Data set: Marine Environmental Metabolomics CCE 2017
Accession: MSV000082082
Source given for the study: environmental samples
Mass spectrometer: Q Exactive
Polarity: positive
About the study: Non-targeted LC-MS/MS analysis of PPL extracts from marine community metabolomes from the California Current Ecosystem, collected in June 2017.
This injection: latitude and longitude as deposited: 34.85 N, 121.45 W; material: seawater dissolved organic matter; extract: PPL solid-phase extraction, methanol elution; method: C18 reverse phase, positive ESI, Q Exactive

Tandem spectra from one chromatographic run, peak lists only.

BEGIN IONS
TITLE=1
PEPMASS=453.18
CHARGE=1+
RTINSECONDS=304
453.1747 100
435.1637 98
417.1509 76
371.1473 70
343.1548 62
389.1610 61
325.1436 52
371.1897 42
399.1869 39
353.1391 39
447.3481 38
357.1328 37
297.1486 36
109.0649 35
83.0495 34
123.0806 34
399.1374 33
175.0757 33
241.1225 32
329.1382 32
353.1758 32
297.1120 31
269.1175 31
301.1424 30
177.0911 30
125.0601 29
255.1380 29
361.1653 29
283.1330 29
225.1282 29
417.1954 29
163.0759 28
95.0857 28
145.1014 28
199.1118 27
211.1121 27
END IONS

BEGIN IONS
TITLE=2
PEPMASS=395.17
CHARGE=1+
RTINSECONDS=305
331.1543 100
395.1712 83
377.1601 76
313.1431 72
359.1495 70
285.1482 54
331.1173 40
267.1380 38
377.1226 37
341.1388 36
349.1284 36
349.1661 35
271.1328 33
243.1381 32
225.1285 31
303.1588 31
317.1388 31
303.1229 29
257.1174 28
173.0967 27
229.1223 27
289.1435 27
215.1071 26
285.1124 26
157.1017 26
171.1168 25
257.1542 25
201.1277 24
335.1501 24
211.1118 23
295.1326 23
197.1326 23
227.1080 22
359.1125 22
239.1429 22
145.1017 21
END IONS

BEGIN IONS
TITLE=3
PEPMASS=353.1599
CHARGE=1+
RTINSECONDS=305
289.1433 100
335.1493 81
271.1328 74
317.1384 67
243.1380 58
353.1613 56
229.1226 52
307.1541 50
261.1486 41
247.1327 39
335.1122 34
299.1273 34
173.0966 33
289.1073 33
275.1279 32
215.1075 31
171.1169 31
187.1120 30
261.1123 29
159.1173 29
201.1282 29
307.1170 28
157.1013 27
243.1020 27
217.1221 27
225.1278 26
189.0911 26
245.1163 25
233.1168 24
199.1125 23
145.1014 23
191.1065 23
203.1069 23
219.1384 23
293.1383 22
125.0601 22
END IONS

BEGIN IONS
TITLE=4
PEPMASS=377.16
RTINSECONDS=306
377.1599 100
359.1507 52
313.1432 46
331.1552 32
341.1393 28
267.1380 26
285.1487 26
271.1331 19
295.1328 18
359.1121 18
331.1176 17
243.1382 17
225.1279 16
157.1016 16
299.1276 15
95.0493 15
253.1231 15
211.1123 15
183.1171 14
269.1538 14
317.1393 13
173.0966 13
313.1069 12
203.1067 12
313.1792 12
171.1169 12
257.1539 12
341.1766 11
215.1082 11
107.0856 11
241.1230 11
257.1161 11
285.1128 11
185.0968 11
159.0810 11
239.1070 11
END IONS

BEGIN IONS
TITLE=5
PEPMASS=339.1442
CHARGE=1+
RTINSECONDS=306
275.1281 100
321.1337 87
339.1445 74
229.1231 69
293.1380 68
303.1228 63
257.1179 55
247.1330 48
187.1119 45
303.1590 44
215.1071 40
173.0968 39
231.1382 37
233.1168 36
159.1172 36
321.1704 32
201.1275 32
205.1229 31
261.1116 30
119.0860 30
272.0920 30
191.1064 30
177.0917 29
173.1333 28
145.1017 27
185.1331 26
133.1013 26
109.0649 25
257.1537 25
171.1169 25
157.1014 25
279.1233 25
189.1275 24
275.1639 24
203.1065 24
219.1027 24
END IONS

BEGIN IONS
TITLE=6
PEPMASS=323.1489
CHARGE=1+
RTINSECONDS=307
323.1503 100
305.1384 95
259.1329 94
277.1439 68
287.1275 58
231.1387 56
217.1227 54
203.1066 39
175.1120 39
241.1227 38
171.1174 37
173.0967 36
231.1030 36
145.1010 35
287.1638 34
159.1172 34
189.1278 34
245.1173 33
213.1281 33
161.0963 32
259.1689 32
199.1123 32
189.0915 31
173.1330 31
305.1746 31
157.1015 31
305.1016 28
187.1123 27
147.1172 26
185.1329 26
107.0856 26
277.1075 26
119.0858 26
205.1229 26
133.1014 25
259.0980 25
END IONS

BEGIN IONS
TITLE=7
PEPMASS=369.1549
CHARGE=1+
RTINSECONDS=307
305.1380 100
351.1449 97
333.1332 90
287.1275 83
259.1329 72
323.1502 45
369.1530 44
241.1231 42
217.1233 42
315.1219 39
333.1699 39
245.1178 39
243.1379 38
325.2489 37
277.1431 37
227.1068 35
203.1069 35
231.1387 33
177.0915 31
287.1635 30
291.1227 29
145.1015 28
173.0964 28
161.0962 28
159.1171 27
213.1276 27
171.1169 26
269.1168 26
187.1122 26
191.1066 25
231.1024 25
199.1120 25
263.1275 25
189.0913 24
189.1277 24
119.0857 24
END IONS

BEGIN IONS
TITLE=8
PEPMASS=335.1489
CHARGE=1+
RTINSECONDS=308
335.1502 100
317.1394 77
271.1334 70
289.1438 63
299.1282 40
229.1227 40
243.1378 39
317.1768 28
215.1069 26
157.1011 23
159.1173 22
171.1171 21
257.1174 21
201.1276 21
225.1282 20
227.1434 20
253.1234 20
275.1290 20
173.0963 20
187.1120 20
197.1324 19
243.1015 19
183.1174 19
211.1122 18
145.1013 18
143.0860 18
271.1690 17
161.0966 17
289.1080 17
185.1327 16
299.1650 15
173.1326 15
201.0910 15
159.0805 15
213.1272 14
189.0911 14
END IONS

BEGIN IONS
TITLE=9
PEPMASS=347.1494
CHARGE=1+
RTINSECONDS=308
347.1503 100
301.1438 43
329.1396 40
283.1329 36
255.1384 30
241.1227 24
329.1766 21
311.1280 18
171.1174 18
213.1281 17
199.1118 17
287.1282 16
157.1015 16
301.1797 15
273.1488 14
227.1438 14
209.1326 13
195.1175 13
283.1688 13
185.1333 12
183.1167 12
311.1648 12
215.1062 12
159.1169 12
119.0858 12
143.0859 12
227.1080 12
237.1283 11
269.1175 11
197.1329 11
223.1119 11
239.1435 11
173.0964 11
109.0650 11
257.1537 11
169.1015 10
END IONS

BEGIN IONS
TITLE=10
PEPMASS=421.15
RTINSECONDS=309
421.1479 100
403.1827 39
403.1387 31
339.1596 31
357.1707 31
385.1686 26
357.1336 25
311.1640 22
375.1396 21
311.1274 20
329.1385 18
385.1209 18
339.1226 17
297.1484 15
241.1225 15
375.1863 15
329.1752 14
269.1172 14
313.1426 13
315.1586 13
367.1572 13
283.1336 13
343.1552 13
359.1476 13
107.0857 13
267.1375 12
189.0914 12
173.0961 12
251.1428 12
119.0857 12
361.1677 12
293.1527 12
157.1015 12
255.1381 12
211.1114 12
321.1492 12
END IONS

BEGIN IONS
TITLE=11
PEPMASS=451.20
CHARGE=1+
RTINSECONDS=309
433.1384 100
387.1874 88
387.1381 83
415.1820 77
433.2014 70
369.1718 65
369.1299 62
341.1725 61
341.1444 57
405.1521 54
313.1429 52
351.1602 51
359.1490 46
253.1232 46
397.1683 45
109.0649 44
415.1357 42
323.1283 42
173.0961 41
295.1328 41
119.0856 39
189.0910 38
163.0756 38
241.1225 38
327.1226 37
299.1285 37
447.3476 37
327.1595 36
281.1537 36
295.1690 35
323.1644 35
309.1483 35
355.1550 34
239.1073 33
147.0807 33
213.1275 33
END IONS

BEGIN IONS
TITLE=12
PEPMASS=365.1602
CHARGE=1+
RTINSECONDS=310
365.1606 100
347.1505 88
301.1433 86
319.1546 60
329.1387 58
255.1383 45
283.1330 45
273.1486 40
259.1328 35
241.1228 32
213.1277 28
287.1278 27
135.0806 26
171.1171 25
185.1330 25
173.0963 24
229.1230 24
329.1757 23
227.1076 23
199.1119 22
319.1175 21
301.1071 21
273.1128 21
257.1547 21
157.1016 21
107.0857 21
347.1125 21
231.1384 21
227.1431 20
161.0966 20
245.1175 20
245.1539 20
185.0964 20
217.1229 20
211.1484 19
159.1171 19
END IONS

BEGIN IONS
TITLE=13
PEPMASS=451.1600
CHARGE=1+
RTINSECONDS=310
433.1497 100
369.1737 91
387.1390 89
415.1852 72
387.1876 68
447.3473 61
415.1375 57
433.2014 55
369.1280 55
323.1276 54
341.1418 53
327.1594 52
109.0649 51
351.1598 51
341.1725 49
281.1536 47
295.1323 46
239.1070 46
313.1428 42
283.1326 42
397.1665 42
405.1550 40
145.1017 40
271.1330 37
373.1660 37
83.0494 37
299.1282 36
309.1487 36
123.0806 36
159.1172 35
323.1648 35
135.0808 35
241.1224 35
253.1231 34
213.1286 34
147.0808 33
END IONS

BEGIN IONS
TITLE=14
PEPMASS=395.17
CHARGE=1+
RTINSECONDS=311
331.1547 100
395.1719 99
377.1611 90
313.1433 89
359.1495 82
285.1488 61
303.1593 46
271.1331 44
341.1394 44
377.1223 43
349.1656 41
215.1074 38
267.1382 38
299.1279 38
331.1175 37
229.1225 35
289.1435 35
225.1281 35
295.1325 34
243.1382 34
349.1307 33
257.1181 31
317.1388 31
303.1229 30
335.1500 30
257.1539 29
285.1125 28
187.1120 28
287.1640 28
211.1123 27
199.1120 27
203.1073 27
189.0915 26
123.0805 26
201.1277 26
197.1324 26
END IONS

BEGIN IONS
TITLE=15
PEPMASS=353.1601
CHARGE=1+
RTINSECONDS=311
335.1495 100
289.1436 98
353.1609 71
271.1331 69
317.1386 69
243.1381 53
307.1542 47
229.1229 39
261.1484 36
171.1171 32
215.1074 32
201.1273 31
275.1266 31
335.1119 31
247.1327 30
187.1118 30
299.1274 29
159.1172 28
307.1172 28
289.1077 27
243.1020 27
145.1012 25
245.1543 24
157.1018 24
203.1068 24
217.1224 24
173.0965 24
107.0855 24
261.1122 24
257.1178 23
293.1390 22
189.0915 22
225.1281 21
201.0909 21
177.0912 21
161.0962 21
END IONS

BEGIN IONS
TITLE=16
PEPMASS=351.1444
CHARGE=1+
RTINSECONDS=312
351.1443 100
333.1333 64
287.1278 63
305.1385 48
259.1331 38
315.1224 37
333.1707 34
287.1637 33
241.1225 31
269.1173 30
243.1378 27
213.1282 26
315.1588 25
245.1169 25
171.1171 24
157.1014 24
269.1536 24
217.1225 24
227.1070 23
199.1121 22
159.1172 22
305.1750 20
173.0963 20
231.1380 20
185.1329 19
203.1068 19
273.1123 18
187.1125 18
161.0960 17
133.1013 17
201.1277 17
145.1015 17
173.1324 16
231.1019 15
277.1435 15
107.0857 15
END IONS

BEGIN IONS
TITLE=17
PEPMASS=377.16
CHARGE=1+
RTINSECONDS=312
377.1599 100
359.1501 50
313.1433 42
331.1545 38
341.1392 36
285.1485 26
295.1325 21
267.1377 20
271.1334 18
359.1881 15
299.1284 15
243.1385 14
359.1119 14
269.1535 14
225.1284 14
119.0855 13
183.1171 13
257.1180 13
253.1233 13
239.1432 12
157.1013 12
317.1388 12
285.1127 12
171.1168 12
313.1798 12
331.1178 12
199.1117 12
211.1121 11
187.1119 11
239.1076 11
215.1075 11
173.0961 10
313.1061 10
195.1170 10
185.0967 10
189.0909 10
END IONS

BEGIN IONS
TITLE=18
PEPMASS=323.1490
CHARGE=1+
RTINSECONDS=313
305.1385 100
323.1501 96
259.1329 82
277.1438 67
231.1382 63
287.1280 62
217.1229 47
241.1225 37
213.1281 36
171.1171 35
203.1071 35
245.1170 34
305.1752 33
133.1012 33
287.1639 32
173.0965 31
189.1275 31
145.1014 30
159.1172 29
305.1019 29
187.1122 28
119.0858 27
173.1328 27
231.1026 27
259.1701 26
215.1436 26
157.1016 25
199.1124 25
189.0913 25
147.1171 24
185.1327 24
263.1266 23
161.0961 23
277.1078 22
159.0807 21
259.0963 21
END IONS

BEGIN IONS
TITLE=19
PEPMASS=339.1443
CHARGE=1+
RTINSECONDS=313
321.1332 100
275.1280 93
339.1447 78
303.1225 77
293.1385 71
229.1226 66
257.1175 60
233.1174 49
247.1324 47
303.1583 46
275.1640 46
215.1071 45
321.1704 44
187.1118 42
257.1534 41
201.1276 39
205.1230 38
119.0858 37
231.1386 37
159.1170 37
173.0965 37
261.1118 36
133.1011 33
191.1070 31
185.1328 31
173.1329 30
145.1013 29
157.1016 29
171.1168 29
285.1125 29
107.0857 28
177.0910 28
175.1119 27
219.1019 27
189.1273 26
219.1375 26
END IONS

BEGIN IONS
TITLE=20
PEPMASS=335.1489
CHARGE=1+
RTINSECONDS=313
335.1497 100
317.1390 75
289.1436 59
271.1331 53
243.1384 40
229.1228 34
317.1760 33
299.1278 32
187.1121 28
201.1275 26
215.1075 25
157.1017 23
225.1281 23
171.1174 22
173.0962 22
271.1689 21
159.1171 21
211.1120 21
185.1328 20
183.1170 19
261.1480 19
257.1162 19
145.1014 19
119.0856 18
161.0961 18
197.1329 18
299.1642 18
189.0912 17
253.1238 17
275.1280 16
173.1334 16
247.1329 16
215.1440 15
273.1485 15
243.1020 15
217.1222 14
END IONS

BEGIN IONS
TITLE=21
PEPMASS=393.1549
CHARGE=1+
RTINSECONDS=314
393.1546 100
375.1448 54
329.1389 45
347.1505 34
283.1329 34
357.1342 28
301.1433 26
375.1826 25
311.1276 24
255.1383 21
357.1716 20
241.1228 18
329.1750 17
157.1012 16
269.1185 16
287.1280 16
311.1640 15
285.1488 15
315.1230 14
215.1074 13
239.1433 13
339.1608 13
259.1338 13
187.1121 13
339.1225 12
257.1535 12
283.1687 12
183.1172 12
185.1327 12
225.1281 12
269.1504 12
211.1128 12
333.1346 12
159.1172 12
173.0965 11
199.1117 11
END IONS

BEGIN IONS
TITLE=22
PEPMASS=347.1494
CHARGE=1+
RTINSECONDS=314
347.1500 100
329.1389 42
301.1438 38
283.1329 27
255.1384 23
329.1762 22
241.1222 19
287.1288 19
159.1173 16
273.1488 15
311.1277 15
119.0858 15
211.1486 14
157.1017 14
227.1430 14
283.1690 14
171.1169 14
239.1435 12
213.1279 12
173.0963 12
227.1086 12
311.1642 12
237.1275 12
197.1324 12
195.1171 12
199.1121 11
209.1326 11
183.1167 11
147.0806 10
257.1529 10
185.0959 10
165.0914 10
185.1322 10
137.0600 9
161.0960 9
265.1240 9
END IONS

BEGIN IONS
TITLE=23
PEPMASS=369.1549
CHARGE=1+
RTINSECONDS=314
305.1378 100
351.1447 91
333.1331 87
287.1278 82
259.1330 63
277.1436 50
241.1229 49
323.1477 47
245.1173 44
231.1385 40
369.1497 37
333.1700 36
315.1221 36
213.1281 35
217.1223 34
187.1119 34
203.1071 33
287.1631 32
171.1171 32
199.1119 30
157.1018 30
177.0911 30
243.1379 30
269.1169 30
315.1586 30
135.0804 29
227.1090 29
231.1027 29
189.0912 28
123.0805 28
291.1227 26
175.1124 26
185.1326 26
161.0966 26
109.0648 25
273.1117 25
END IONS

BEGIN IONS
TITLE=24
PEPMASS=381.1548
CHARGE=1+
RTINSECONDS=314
317.1386 100
363.1445 99
381.1550 86
271.1330 73
299.1276 71
345.1335 67
335.1495 59
289.1434 50
345.1711 47
299.1640 42
363.1822 40
257.1179 38
317.1749 38
243.1382 36
229.1226 36
303.1228 34
187.1121 32
275.1280 29
253.1233 29
225.1282 28
327.1230 27
215.1076 26
157.1010 25
273.1492 25
255.1391 25
161.0963 25
327.1591 24
211.1125 24
189.0919 24
213.1279 24
185.1325 24
199.1123 23
173.0966 23
171.1174 23
201.1276 23
271.1689 23
END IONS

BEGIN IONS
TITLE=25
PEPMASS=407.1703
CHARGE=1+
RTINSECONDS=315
407.1707 100
389.1605 71
343.1552 53
371.1498 41
361.1664 39
325.1439 37
297.1485 33
283.1328 25
315.1592 24
301.1433 24
255.1378 23
269.1532 21
329.1387 19
389.1208 19
241.1221 18
145.1014 17
279.1386 17
269.1193 16
287.1276 16
353.1387 15
253.1242 15
209.1331 15
343.1917 15
135.0808 14
159.0812 14
157.1012 14
315.1231 14
361.1280 14
171.1166 14
197.1331 13
237.1282 13
185.0965 13
201.0916 13
311.1270 13
161.0959 13
211.1131 13
END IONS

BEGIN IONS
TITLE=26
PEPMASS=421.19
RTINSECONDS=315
421.1908 100
357.1709 66
403.1847 63
403.1391 63
385.1663 51
339.1602 49
357.1330 45
375.1405 41
297.1481 36
311.1581 32
375.1855 31
311.1272 30
283.1335 30
157.1011 29
329.1380 29
385.1216 29
269.1541 29
145.1015 27
255.1390 26
339.1234 26
367.1559 26
329.1761 24
315.1585 24
237.1279 24
189.0915 24
211.1116 23
313.1435 23
173.0966 23
241.1237 23
185.0957 23
267.1382 23
199.1123 23
209.1334 23
343.1562 23
229.1221 22
215.1076 22
END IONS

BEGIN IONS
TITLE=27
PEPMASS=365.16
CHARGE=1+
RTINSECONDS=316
347.1501 100
365.1604 90
301.1433 90
329.1384 67
319.1545 61
255.1379 49
283.1330 47
273.1487 44
241.1228 41
259.1328 33
171.1169 32
257.1541 31
213.1277 30
287.1276 29
329.1754 29
227.1081 28
301.1076 26
185.1324 26
157.1015 25
199.1122 24
305.1383 23
229.1223 23
347.1125 23
245.1166 23
311.1273 23
283.1691 22
227.1433 22
347.1876 21
319.1178 21
173.0965 21
217.1225 21
159.1174 21
231.1375 20
215.1072 20
301.1790 20
285.1478 20
END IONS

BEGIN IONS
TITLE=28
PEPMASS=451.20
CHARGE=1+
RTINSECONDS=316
451.2039 100
387.1388 94
415.1806 93
433.1482 90
433.1985 70
369.1680 66
369.1333 64
397.1650 62
387.1871 61
405.1479 57
341.1384 48
359.1484 44
299.1283 42
135.0810 42
415.1348 41
327.1595 41
447.3469 41
341.1765 40
281.1533 40
351.1602 40
109.0649 40
107.0856 39
145.1013 37
229.1222 36
405.1942 35
323.1648 34
253.1230 34
323.1275 34
297.1476 34
255.1385 33
211.1120 33
225.1274 32
175.1122 32
267.1378 32
299.1641 31
391.1385 31
END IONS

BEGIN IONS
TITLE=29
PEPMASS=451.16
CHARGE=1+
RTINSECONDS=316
415.1833 100
433.1481 87
387.1858 81
433.1995 74
369.1752 63
341.1385 59
369.1279 58
387.1366 57
415.1357 55
397.1667 55
405.1505 53
341.1754 51
295.1319 47
447.3501 47
107.0857 44
323.1645 43
351.1601 42
173.0964 42
109.0649 42
119.0858 41
267.1370 41
327.1595 40
359.1491 39
373.1658 39
171.1171 37
203.1069 37
327.1219 36
161.0966 36
199.1120 35
135.0806 35
163.0753 35
227.1076 35
299.1278 34
189.0907 34
157.1014 33
309.1493 33
END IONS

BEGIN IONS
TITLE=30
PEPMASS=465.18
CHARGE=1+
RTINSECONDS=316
447.1589 100
401.1584 85
429.1433 77
355.1541 72
447.3439 59
383.1434 59
337.1436 57
383.1926 57
119.0856 52
429.2057 50
229.1230 48
133.1014 43
419.1709 41
257.1180 41
365.1373 40
373.1656 40
323.1280 40
309.1488 39
387.1440 38
313.1439 37
135.0809 36
215.1071 36
109.0650 36
297.1496 36
83.0495 36
365.1758 35
189.0909 34
225.1278 34
203.1070 34
173.0968 34
149.0959 34
327.1593 33
339.1596 33
411.1838 33
121.1013 32
323.1631 32
END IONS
